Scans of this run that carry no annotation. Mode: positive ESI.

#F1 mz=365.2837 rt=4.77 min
mz | 363.2578 | 355.1933 | 349.2084 | 307.2727 | 275.1654 | 262.2132 | 241.2290 | 240.2321 | 237.0778 | 167.1050 | 126.0535 | 121.0529 | 113.0568 | 89.0656
I(rel) | 27 | 24 | 25 | 100 | 22 | 53 | 25 | 78 | 23 | 22 | 22 | 20 | 20 | 27

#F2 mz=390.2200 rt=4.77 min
mz | 374.1869 | 373.1880 | 363.1566 | 360.1313 | 245.1400 | 219.1858 | 185.1203 | 183.1101 | 175.1631 | 174.0804 | 173.1371 | 173.0797 | 155.0687 | 129.0565
I(rel) | 25 | 100 | 17 | 13 | 17 | 13 | 13 | 14 | 13 | 15 | 16 | 21 | 31 | 20

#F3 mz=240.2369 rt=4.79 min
mz | 240.2331 | 230.0877 | 219.1122 | 218.1096 | 217.0770 | 209.1348 | 205.0255 | 183.1744 | 163.0775 | 159.9035 | 140.0845 | 135.9773 | 95.0833 | 81.9434
I(rel) | 100 | 5 | 5 | 4 | 4 | 6 | 4 | 12 | 4 | 4 | 4 | 4 | 4 | 4

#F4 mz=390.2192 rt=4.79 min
mz | 388.2068 | 388.0893 | 375.1881 | 374.1937 | 373.1838 | 371.2374 | 364.1008 | 280.0625 | 258.0888 | 256.1616 | 185.1176 | 173.0790 | 133.1033 | 121.1010
I(rel) | 22 | 19 | 24 | 49 | 100 | 18 | 21 | 20 | 19 | 24 | 19 | 72 | 19 | 19

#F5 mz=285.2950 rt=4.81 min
mz | 283.1393 | 247.0803 | 241.2332 | 240.2325 | 223.1635 | 159.0572 | 127.1490 | 114.9103 | 113.0928 | 113.0589 | 109.0999 | 101.0635 | 99.1218 | 85.0983
I(rel) | 12 | 13 | 19 | 100 | 13 | 13 | 12 | 13 | 11 | 11 | 13 | 14 | 15 | 12

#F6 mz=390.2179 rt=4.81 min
mz | 388.2387 | 374.1865 | 373.1856 | 355.2195 | 332.6557 | 260.1812 | 247.1647 | 245.7786 | 241.0956 | 225.1762 | 183.1047 | 175.0946 | 173.0788 | 155.0719
I(rel) | 19 | 40 | 100 | 18 | 19 | 18 | 21 | 25 | 22 | 18 | 19 | 18 | 27 | 62

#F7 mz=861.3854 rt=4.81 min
mz | 669.2025 | 647.2798 | 646.2734 | 645.2856 | 625.3243 | 541.1196 | 497.1786 | 473.2010 | 437.1844 | 429.1652 | 421.4208 | 240.2359 | 217.1151 | 107.0492
I(rel) | 61 | 66 | 62 | 76 | 65 | 61 | 66 | 65 | 64 | 80 | 66 | 100 | 66 | 72

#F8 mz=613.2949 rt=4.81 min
mz | 587.2053 | 369.1446 | 320.1749 | 279.1646 | 262.2086 | 243.2567 | 237.1513 | 218.1066 | 208.1065 | 201.0302 | 167.0015 | 155.0771 | 129.0531 | 98.1048
I(rel) | 71 | 100 | 79 | 71 | 69 | 74 | 66 | 71 | 64 | 74 | 66 | 69 | 86 | 71

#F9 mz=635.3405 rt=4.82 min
mz | 606.2130 | 435.2174 | 418.2090 | 377.2285 | 373.1823 | 228.1462 | 217.1076 | 201.1152 | 183.0939 | 174.1014 | 173.0805 | 167.8300 | 156.0817 | 129.0553
I(rel) | 31 | 37 | 27 | 29 | 48 | 28 | 100 | 30 | 40 | 32 | 47 | 35 | 27 | 27

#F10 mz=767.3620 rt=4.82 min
mz | 764.1788 | 625.3592 | 583.2125 | 566.2079 | 452.2517 | 396.1706 | 395.1680 | 393.2100 | 325.1042 | 283.0924 | 242.2374 | 241.2387 | 240.2287 | 178.8698
I(rel) | 11 | 11 | 10 | 10 | 10 | 34 | 100 | 12 | 11 | 10 | 10 | 10 | 22 | 11

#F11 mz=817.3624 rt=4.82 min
mz | 786.4488 | 701.7407 | 659.3107 | 598.2048 | 533.4678 | 440.2042 | 387.1614 | 365.2819 | 344.3006 | 343.3006 | 217.1092 | 215.1855 | 184.0720 | 155.0688
I(rel) | 65 | 68 | 71 | 95 | 79 | 67 | 65 | 61 | 72 | 61 | 100 | 61 | 60 | 60

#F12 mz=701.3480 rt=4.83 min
mz | 699.3542 | 698.4523 | 698.4138 | 697.4757 | 597.3250 | 537.5452 | 467.2242 | 458.2159 | 457.2090 | 435.2657 | 429.1655 | 377.2286 | 366.2908 | 153.0556
I(rel) | 76 | 57 | 89 | 63 | 57 | 65 | 58 | 100 | 70 | 74 | 66 | 58 | 63 | 68

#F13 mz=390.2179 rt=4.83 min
mz | 383.2701 | 374.1904 | 373.1885 | 245.1341 | 227.1346 | 221.1451 | 201.1120 | 173.0827 | 165.0286 | 163.1181 | 155.0708 | 111.0444 | 99.0762 | 81.0673
I(rel) | 20 | 30 | 100 | 33 | 25 | 20 | 21 | 47 | 20 | 25 | 39 | 23 | 22 | 20

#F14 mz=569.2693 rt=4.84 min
mz | 567.2858 | 565.3897 | 555.3629 | 502.1840 | 481.0082 | 439.2035 | 423.1167 | 399.2535 | 381.1591 | 370.1783 | 339.1212 | 323.1316 | 149.0960 | 123.0808
I(rel) | 79 | 69 | 64 | 74 | 69 | 100 | 79 | 64 | 64 | 64 | 86 | 78 | 72 | 75

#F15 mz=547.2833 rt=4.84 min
mz | 545.3700 | 529.2743 | 443.1632 | 403.2386 | 401.2144 | 362.7702 | 331.1885 | 311.2147 | 240.9330 | 201.1115 | 183.1003 | 147.0681 | 143.1610 | 129.0562
I(rel) | 36 | 41 | 29 | 28 | 50 | 26 | 28 | 26 | 27 | 100 | 66 | 31 | 26 | 42

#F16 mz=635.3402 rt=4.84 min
mz | 633.3481 | 618.3028 | 617.3056 | 599.3095 | 563.2894 | 545.2561 | 417.2202 | 345.1646 | 217.1072 | 217.0243 | 201.1131 | 173.0828 | 156.0767 | 129.0551
I(rel) | 40 | 46 | 67 | 46 | 56 | 77 | 86 | 44 | 64 | 40 | 61 | 100 | 42 | 89

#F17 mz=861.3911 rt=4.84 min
mz | 793.8779 | 544.3488 | 499.2294 | 445.1288 | 439.1785 | 411.1518 | 387.2436 | 385.1646 | 353.1275 | 297.1311 | 283.1159 | 241.2387 | 240.2282 | 164.0541
I(rel) | 51 | 61 | 71 | 65 | 55 | 100 | 61 | 58 | 52 | 50 | 51 | 52 | 50 | 51

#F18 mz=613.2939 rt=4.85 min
mz | 611.3694 | 560.3268 | 441.2076 | 432.2377 | 431.1800 | 414.2783 | 403.1783 | 383.2503 | 369.1552 | 306.2005 | 267.1212 | 263.0920 | 258.1002 | 211.0803
I(rel) | 96 | 81 | 84 | 68 | 69 | 77 | 66 | 66 | 100 | 70 | 66 | 70 | 68 | 69

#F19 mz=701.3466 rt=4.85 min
mz | 699.4315 | 697.4726 | 694.2430 | 629.2910 | 611.2755 | 483.2152 | 457.2004 | 391.1310 | 365.2766 | 362.7661 | 340.1984 | 319.9256 | 249.1318 | 141.1314
I(rel) | 80 | 75 | 48 | 100 | 49 | 59 | 74 | 62 | 49 | 51 | 52 | 49 | 50 | 49

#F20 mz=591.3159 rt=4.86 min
mz | 591.3087 | 574.2905 | 573.2841 | 401.2098 | 373.1796 | 295.1630 | 279.1678 | 245.1392 | 227.1409 | 227.1187 | 223.0267 | 201.1091 | 173.0800 | 129.0575
I(rel) | 31 | 37 | 100 | 28 | 73 | 21 | 22 | 32 | 21 | 33 | 19 | 28 | 100 | 22

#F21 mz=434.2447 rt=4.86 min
mz | 434.2418 | 419.2322 | 418.2083 | 417.2156 | 415.1409 | 370.9167 | 254.9978 | 252.1984 | 245.1310 | 217.1066 | 205.1193 | 173.0781 | 156.0741 | 147.1210
I(rel) | 51 | 26 | 29 | 100 | 32 | 25 | 23 | 23 | 28 | 28 | 24 | 42 | 24 | 29

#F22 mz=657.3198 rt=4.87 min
mz | 655.3358 | 654.7007 | 645.1106 | 568.0876 | 530.2938 | 512.2514 | 504.1730 | 473.2386 | 397.0922 | 365.2904 | 339.1685 | 285.1066 | 227.1319 | 87.0465
I(rel) | 65 | 56 | 71 | 69 | 57 | 60 | 83 | 56 | 61 | 100 | 74 | 56 | 81 | 56

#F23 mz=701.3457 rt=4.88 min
mz | 699.1086 | 656.4996 | 629.2613 | 467.2244 | 458.2443 | 445.1661 | 395.1670 | 386.1874 | 300.1102 | 271.7517 | 257.0926 | 247.0457 | 173.0925 | 151.1009
I(rel) | 68 | 63 | 100 | 62 | 65 | 60 | 96 | 63 | 68 | 60 | 68 | 62 | 78 | 65

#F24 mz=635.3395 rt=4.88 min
mz | 635.3311 | 633.3574 | 617.3207 | 529.2657 | 418.2113 | 417.2196 | 401.2082 | 345.1532 | 307.1756 | 217.1099 | 201.1134 | 173.0783 | 129.0545 | 101.0594
I(rel) | 16 | 17 | 100 | 26 | 23 | 35 | 29 | 28 | 20 | 26 | 31 | 36 | 21 | 24

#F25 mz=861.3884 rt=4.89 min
mz | 812.1236 | 715.2942 | 671.2818 | 627.3195 | 605.3901 | 601.2590 | 494.1455 | 482.2340 | 469.2221 | 391.1978 | 365.2664 | 326.1050 | 281.8622 | 192.1115
I(rel) | 60 | 64 | 71 | 68 | 64 | 100 | 60 | 60 | 71 | 60 | 80 | 69 | 62 | 69

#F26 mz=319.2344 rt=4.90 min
mz | 308.1239 | 302.2179 | 273.2249 | 265.0891 | 239.1858 | 228.7441 | 201.1174 | 199.1482 | 173.1186 | 171.1369 | 151.1033 | 133.0986 | 119.0959 | 105.0751
I(rel) | 50 | 85 | 78 | 55 | 49 | 55 | 57 | 57 | 49 | 100 | 64 | 80 | 49 | 60

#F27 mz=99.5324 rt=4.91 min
mz | 88.3949
I(rel) | 100

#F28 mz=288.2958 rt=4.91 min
mz | 270.1118 | 241.2663 | 213.1685 | 208.0977 | 201.1005 | 195.1470 | 193.1520 | 159.0871 | 151.1033 | 137.1019 | 133.1032 | 108.0720 | 107.0717 | 106.0870
I(rel) | 78 | 87 | 72 | 75 | 85 | 72 | 75 | 69 | 85 | 100 | 73 | 69 | 78 | 90

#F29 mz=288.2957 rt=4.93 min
mz | 271.2241 | 271.1717 | 270.2948 | 270.0692 | 243.1416 | 241.2384 | 239.1119 | 217.1910 | 207.1177 | 187.1195 | 170.1304 | 167.0038 | 135.1159 | 106.0852
I(rel) | 50 | 42 | 35 | 42 | 38 | 46 | 58 | 36 | 39 | 67 | 33 | 40 | 57 | 100

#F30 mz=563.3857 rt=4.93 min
mz | 561.3342 | 561.2556 | 560.2607 | 532.3287 | 345.1545 | 227.1296 | 218.1119 | 217.1441 | 217.1117 | 174.0831 | 173.0807 | 156.0720 | 155.0708 | 83.0506
I(rel) | 11 | 100 | 7 | 8 | 15 | 12 | 8 | 7 | 27 | 19 | 60 | 9 | 22 | 7

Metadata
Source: Homo sapiens
Acquired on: maXis
Sample: extract: ethanol-water (1:1); material: swab of mobile phone surface; method: C18 reverse phase, ESI positive, maXis
Title: Trace detection of skin molecules on objects Volunteers 12-39 MS/MS Data
Keywords: Skin, Phone, traces.
